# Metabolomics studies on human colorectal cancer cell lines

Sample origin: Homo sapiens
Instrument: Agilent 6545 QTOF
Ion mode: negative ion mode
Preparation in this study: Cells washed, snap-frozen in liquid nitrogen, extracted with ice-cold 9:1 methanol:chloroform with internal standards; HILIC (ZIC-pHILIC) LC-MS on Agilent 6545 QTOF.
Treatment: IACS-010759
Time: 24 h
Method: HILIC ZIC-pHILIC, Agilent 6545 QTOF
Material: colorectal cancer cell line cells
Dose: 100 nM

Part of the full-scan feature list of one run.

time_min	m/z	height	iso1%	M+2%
28.71	240.160	1.0e4	-	-
28.71	171.012	1.0e4	-	-
28.71	288.995	1.0e4	-	-
28.71	208.934	9.2e3	-	-
28.71	362.000	9.2e3	-	-
28.71	350.859	9.1e3	31	-
28.71	223.188	8.7e3	-	-
28.71	267.179	8.2e3	-	-
28.71	181.006	7.5e3	-	-
28.71	286.911	6.5e3	-	-
28.71	192.911	6.3e3	-	-
28.71	240.178	6.1e3	-	-
28.71	131.006	6.1e3	-	-
28.71	294.981	6.0e3	-	-
28.71	188.997	5.4e3	-	-
28.71	273.902	4.9e3	-	-
28.71	208.951	4.7e3	-	-
28.71	99.926	4.7e3	-	-
28.71	388.912	4.6e3	-	-
28.71	414.125	4.3e3	-	-
28.71	199.006	4.3e3	-	-
28.71	268.158	4.2e3	-	-
28.71	92.996	4.0e3	-	-
28.71	178.994	4.0e3	-	-
28.71	412.089	4.0e3	-	-
28.71	426.082	3.7e3	-	-
28.71	200.985	3.6e3	-	-
28.71	222.983	3.4e3	-	-
28.71	228.989	3.4e3	-	-
28.71	286.931	3.4e3	-	-
28.71	139.999	3.3e3	-	-
28.71	295.001	3.0e3	-	-
28.71	192.927	2.6e3	-	-
28.71	156.996	2.6e3	-	-
28.71	165.036	2.5e3	-	-
28.72	280.982	1.1e4	-	-
28.72	231.002	1.0e4	-	-
28.72	388.890	9.4e3	-	-
28.72	238.996	9.1e3	-	-
28.72	388.966	8.0e3	-	-
28.72	466.867	6.0e3	-	-
28.72	244.984	5.8e3	-	-
28.72	376.855	4.2e3	-	-
28.72	545.104	3.9e3	-	-
28.72	128.996	3.8e3	-	-
28.72	322.975	3.5e3	-	-
28.72	466.892	3.2e3	-	-
28.72	245.003	3.0e3	-	-
28.72	488.962	2.4e3	-	-
28.73	692.816	1.1e4	51	44
28.73	535.834	9.9e3	-	-
28.73	95.992	8.9e3	-	-
28.73	655.796	8.7e3	-	-
28.73	77.970	7.8e3	-	-
28.73	432.884	7.0e3	-	-
28.73	491.854	6.9e3	-	-
28.73	587.852	5.9e3	-	-
28.73	318.907	5.8e3	-	-
28.73	257.943	5.4e3	-	-
28.73	339.919	5.2e3	-	-
28.73	259.939	5.0e3	-	-
28.73	353.878	4.8e3	-	-
28.73	569.836	4.7e3	-	-
28.73	630.801	4.6e3	-	-
28.73	509.870	4.5e3	-	-
28.73	77.981	4.5e3	-	-
28.73	848.770	3.8e3	-	-
28.73	344.999	3.3e3	-	-
28.73	550.765	2.8e3	-	-
28.73	340.897	2.7e3	-	-
28.73	295.887	2.4e3	-	-
28.73	88.989	2.3e3	-	-
28.74	648.816	1.1e4	39	32
28.74	490.801	1.1e4	40	31
28.74	752.784	1.1e4	59	46
28.74	614.837	1.0e4	41	-
28.74	777.779	1.0e4	-	-
28.74	560.807	8.8e3	46	39
28.74	760.767	8.6e3	59	-
28.74	78.968	8.2e3	-	-
28.74	681.792	8.2e3	-	-
28.74	606.853	8.2e3	-	-
28.74	770.793	8.1e3	58	41
28.74	718.810	7.9e3	51	41
28.74	856.754	7.5e3	68	46
28.74	796.787	7.1e3	52	46
28.74	551.821	7.1e3	-	-
28.74	197.958	7.0e3	-	-
28.74	726.795	6.7e3	69	46
28.74	379.908	6.6e3	-	-
28.74	594.774	6.6e3	44	-
28.74	744.801	6.1e3	56	43
28.74	637.786	6.0e3	-	-
28.74	751.786	5.7e3	-	-
28.74	734.772	5.5e3	59	51
28.74	759.770	5.2e3	-	-
28.74	960.727	5.2e3	-	-
28.74	516.854	5.1e3	-	-
28.74	559.808	5.0e3	-	-
28.74	691.819	4.9e3	-	-
28.74	855.756	4.9e3	-	-
28.74	830.764	4.9e3	62	-
28.74	665.827	4.7e3	-	-
28.74	874.763	4.7e3	71	-
28.74	613.838	4.6e3	-	-
28.74	400.863	4.5e3	-	-
28.74	78.978	4.5e3	-	-
28.74	838.746	4.4e3	-	-
28.74	795.789	4.4e3	-	-
28.74	576.821	4.3e3	-	-
28.74	612.786	4.1e3	-	-
28.74	210.900	4.0e3	-	-
28.74	275.880	4.0e3	-	-
28.74	810.841	3.9e3	-	-
28.74	769.795	3.8e3	-	-
28.74	594.826	3.7e3	-	-
28.74	762.794	3.6e3	-	-
28.74	276.930	3.6e3	-	-
28.74	605.849	3.4e3	-	-
28.74	647.820	3.4e3	-	-
28.74	743.800	3.3e3	-	-
28.74	214.931	3.3e3	-	-
28.74	900.756	3.3e3	-	-
28.74	733.773	3.3e3	-	-
28.74	260.937	3.1e3	-	-
28.74	276.878	3.1e3	-	-
28.74	664.780	3.0e3	-	-
28.74	837.750	3.0e3	-	-
28.74	417.896	3.0e3	-	-
28.74	934.733	2.9e3	-	-
28.74	418.871	2.9e3	-	-
28.74	317.890	2.7e3	-	-
28.74	275.899	2.5e3	-	-
28.74	200.952	2.4e3	-	-
28.75	544.845	1.1e4	49	-
28.75	882.750	9.4e3	66	45
28.75	804.773	8.1e3	76	54
28.75	604.809	7.3e3	44	-
28.75	214.913	6.8e3	-	-
28.75	803.775	6.6e3	-	-
28.75	881.752	6.6e3	-	-
28.75	543.847	5.0e3	-	-
28.75	725.798	4.9e3	-	-
28.75	698.804	4.5e3	-	-
28.75	448.847	4.3e3	-	-
28.75	603.814	4.3e3	-	-
28.75	604.839	4.2e3	-	-
28.75	683.817	4.2e3	-	-
28.75	908.743	4.0e3	-	-
28.75	822.777	3.8e3	-	-
28.75	620.827	3.6e3	-	-
28.75	717.809	3.5e3	-	-
28.75	379.930	3.5e3	-	-
28.75	178.927	3.1e3	-	-
28.75	543.873	3.1e3	-	-
28.75	199.954	3.1e3	-	-
28.75	786.763	3.1e3	-	-
28.75	907.745	3.0e3	-	-
28.75	438.879	3.0e3	-	-
28.75	288.876	2.9e3	-	-
28.75	829.767	2.7e3	-	-
28.75	710.820	2.6e3	-	-
28.76	233.942	8.7e3	-	-
28.76	234.939	7.0e3	-	-
28.76	623.849	4.8e3	-	-
28.76	362.895	3.3e3	-	-
28.76	197.975	3.0e3	-	-
28.76	302.948	3.0e3	-	-
28.77	115.934	7.2e3	-	-
28.77	302.928	6.5e3	-	-
28.77	132.923	6.1e3	-	-
28.77	178.911	5.7e3	-	-
28.77	241.964	5.6e3	-	-
28.77	100.946	4.2e3	-	-
28.77	132.938	3.4e3	-	-
28.77	301.931	3.3e3	-	-
28.77	335.050	3.1e3	-	-
28.77	483.880	2.9e3	-	-
28.77	366.925	2.2e3	-	-
28.78	1047.903	8.7e3	28	-
28.78	100.934	7.5e3	-	-
28.78	242.979	5.6e3	-	-
28.80	242.961	9.9e3	-	-
28.80	241.983	2.7e3	-	-
28.81	259.924	3.2e3	-	-
28.82	541.473	3.2e3	-	-
28.82	248.080	3.0e3	-	-
28.86	437.091	3.1e3	-	-
28.86	475.865	2.8e3	-	-
28.86	239.157	2.3e3	-	-
28.88	411.112	4.1e3	-	-
28.88	408.900	2.7e3	-	-
28.89	347.102	3.8e3	-	-
28.89	499.173	3.3e3	-	-
28.90	510.874	4.7e3	-	-
28.92	189.033	4.2e3	-	-
28.92	510.899	2.6e3	-	-
28.92	238.127	2.6e3	-	-
28.92	326.051	2.4e3	-	-
28.93	604.013	6.9e3	-	-
28.93	528.040	6.2e3	-	-
28.93	331.000	4.8e3	-	-
28.93	166.054	4.4e3	-	-
28.93	358.879	2.1e3	-	-
28.94	494.992	4.8e3	-	-
28.94	184.937	4.5e3	-	-
28.94	276.044	4.4e3	-	-
28.94	162.956	4.3e3	-	-
28.94	111.013	3.1e3	-	-
28.94	606.014	2.3e3	-	-
28.95	90.010	8.9e3	-	-
28.95	247.454	7.0e3	-	-
28.95	394.997	6.5e3	-	-
28.95	312.192	3.0e3	-	-
28.95	276.063	2.7e3	-	-
28.95	486.134	2.3e3	-	-
28.97	155.988	7.7e3	-	-
28.97	128.021	3.8e3	-	-
28.97	380.998	3.3e3	-	-
28.97	544.870	2.5e3	-	-
28.97	291.160	2.5e3	-	-
28.97	207.013	2.4e3	-	-
28.97	79.969	2.3e3	-	-
28.98	499.148	7.5e3	41	-
28.98	137.955	6.4e3	-	-
28.98	344.062	4.5e3	-	-
28.98	109.942	4.5e3	-	-
28.98	268.009	4.2e3	-	-
28.98	380.926	3.6e3	-	-
28.98	605.016	3.6e3	-	-
28.98	355.077	3.2e3	-	-
28.98	259.921	3.0e3	-	-
28.98	376.031	3.0e3	-	-
28.98	488.961	2.9e3	-	-
28.98	294.982	2.8e3	-	-
28.98	430.996	2.3e3	-	-
28.98	166.070	2.2e3	-	-
28.98	338.992	2.2e3	-	-
28.98	306.096	2.2e3	-	-
28.98	109.955	2.2e3	-	-
28.98	665.830	2.1e3	-	-
28.99	485.132	8.8e3	-	-
28.99	440.893	8.4e3	34	-
28.99	474.866	6.8e3	43	-
28.99	434.122	6.4e3	-	-
28.99	297.172	5.9e3	-	-
28.99	439.899	4.8e3	-	-
28.99	364.892	4.3e3	-	-
28.99	274.880	3.5e3	-	-
28.99	253.528	3.4e3	-	-
28.99	398.885	3.3e3	-	-
28.99	343.056	3.2e3	-	-
28.99	272.901	3.0e3	-	-
28.99	674.810	2.6e3	-	-
28.99	257.942	2.4e3	-	-
28.99	241.982	2.2e3	-	-
28.99	545.846	2.1e3	-	-
29.00	232.943	8.5e3	-	-
29.00	485.157	4.4e3	-	-
29.00	426.079	3.0e3	-	-
29.00	471.116	3.0e3	-	-
29.00	298.156	3.0e3	-	-
29.00	100.946	2.8e3	-	-
29.00	254.023	2.7e3	-	-
29.00	362.894	2.6e3	-	-
29.01	417.095	1.0e4	-	-
29.01	111.000	5.6e3	-	-
29.01	513.163	5.2e3	-	-
29.01	332.903	4.7e3	-	-
29.01	326.207	3.1e3	-	-
29.01	265.166	2.8e3	-	-
29.01	132.937	2.6e3	-	-
29.01	332.923	2.6e3	-	-
29.01	191.018	2.5e3	-	-
29.01	178.910	2.4e3	-	-
29.01	235.007	2.4e3	-	-
29.01	347.124	2.3e3	-	-
29.01	199.954	2.1e3	-	-
29.02	254.001	2.5e3	-	-
29.04	90.021	4.8e3	-	-
29.06	165.018	7.4e3	-	-
29.08	247.459	6.5e3	-	-
29.08	630.012	2.2e3	-	-
29.11	605.112	2.1e3	-	-
29.13	394.997	3.7e3	-	-
29.16	326.031	4.6e3	-	-
29.16	326.050	2.5e3	-	-
29.16	342.024	2.5e3	-	-
29.16	265.166	2.2e3	-	-
29.19	208.042	4.8e3	-	-
29.19	268.993	3.6e3	-	-
29.19	209.027	2.3e3	-	-
29.20	328.945	3.4e3	-	-
29.20	254.002	2.7e3	-	-
29.20	166.070	2.5e3	-	-
29.21	328.924	6.1e3	-	-
29.21	426.077	2.3e3	-	-
29.22	247.456	6.6e3	-	-
29.25	121.029	5.3e3	-	-
29.25	331.000	3.8e3	-	-
29.25	224.020	2.5e3	-	-
29.27	344.041	8.1e3	20	-
29.27	418.099	3.9e3	-	-
29.27	163.988	3.6e3	-	-
29.27	257.925	3.1e3	-	-
29.27	254.014	2.5e3	-	-
29.29	344.061	4.6e3	-	-
29.29	411.111	2.9e3	-	-
29.29	144.060	2.8e3	-	-
29.29	513.188	2.2e3	-	-
29.29	358.883	2.1e3	-	-
29.30	121.043	3.3e3	-	-
29.30	188.051	3.2e3	-	-
29.30	335.922	2.9e3	-	-
29.30	137.940	2.8e3	-	-
29.30	326.050	2.8e3	-	-
29.30	395.868	2.4e3	-	-
29.30	626.113	2.2e3	-	-
29.30	292.911	2.2e3	-	-
29.30	240.015	2.1e3	-	-
29.31	297.175	3.3e3	-	-
29.31	604.044	2.7e3	-	-
29.31	269.013	2.5e3	-	-
29.31	540.831	2.2e3	-	-
29.31	398.865	2.1e3	-	-
29.34	451.101	2.2e3	-	-
29.35	670.120	2.8e3	-	-
29.35	517.060	2.3e3	-	-
29.35	329.113	2.1e3	-	-
29.36	247.460	7.1e3	-	-
29.36	238.978	3.1e3	-	-
29.36	1171.978	2.2e3	-	-
29.38	250.977	4.9e3	-	-
29.38	189.032	4.1e3	-	-
29.38	116.929	2.6e3	-	-
29.39	238.127	2.3e3	-	-
29.40	171.013	2.8e3	-	-
29.42	340.202	3.6e3	-	-
29.42	137.940	2.9e3	-	-
29.42	239.158	2.2e3	-	-
29.42	666.827	2.2e3	-	-
29.43	254.001	2.7e3	-	-
29.43	485.876	2.3e3	-	-
29.43	209.009	2.2e3	-	-
29.43	373.104	2.2e3	-	-
29.44	440.894	5.0e3	-	-
29.44	396.886	4.8e3	-	-
29.44	292.891	4.4e3	-	-
29.44	297.172	4.4e3	-	-
29.44	335.038	4.2e3	-	-
29.44	251.049	3.7e3	-	-
29.44	499.172	3.7e3	-	-
29.44	135.962	3.4e3	-	-
29.44	335.922	3.4e3	-	-
29.44	671.094	3.3e3	-	-
29.44	189.034	3.3e3	-	-
29.44	233.039	3.3e3	-	-
29.44	617.101	3.2e3	-	-
29.44	426.078	2.9e3	-	-
29.44	398.865	2.8e3	-	-
29.44	358.879	2.6e3	-	-
29.44	605.016	2.5e3	-	-
29.44	622.817	2.4e3	-	-
29.44	77.970	2.3e3	-	-
29.44	288.995	2.3e3	-	-
29.44	486.133	2.2e3	-	-
29.44	635.074	2.2e3	-	-
29.44	587.853	2.1e3	-	-
29.45	335.901	7.2e3	-	-
29.45	474.841	5.7e3	-	-
29.45	232.943	3.6e3	-	-
29.45	310.907	3.1e3	-	-
29.45	292.910	2.7e3	-	-
29.45	517.851	2.7e3	-	-
29.45	293.197	2.5e3	-	-
29.45	302.947	2.4e3	-	-
29.45	379.931	2.4e3	-	-
29.45	519.848	2.4e3	-	-
29.45	471.116	2.3e3	-	-
29.45	376.029	2.3e3	-	-
29.45	257.943	2.2e3	-	-
29.45	240.160	2.1e3	-	-
29.46	250.975	3.7e3	-	-
29.46	441.870	3.7e3	-	-
29.46	439.897	3.3e3	-	-
29.46	397.865	3.0e3	-	-
29.46	379.906	2.7e3	-	-
29.46	380.926	2.6e3	-	-
29.46	95.992	2.4e3	-	-
29.46	78.968	2.3e3	-	-
29.47	364.891	2.8e3	-	-
29.47	312.192	2.6e3	-	-
29.52	247.458	7.7e3	-	-
29.52	355.075	3.0e3	-	-
29.53	1170.976	1.1e4	-	-
29.53	380.998	2.8e3	-	-
29.55	166.070	2.4e3	-	-
29.56	444.995	5.4e3	-	-
29.56	418.098	5.1e3	-	-
29.56	298.913	2.4e3	-	-
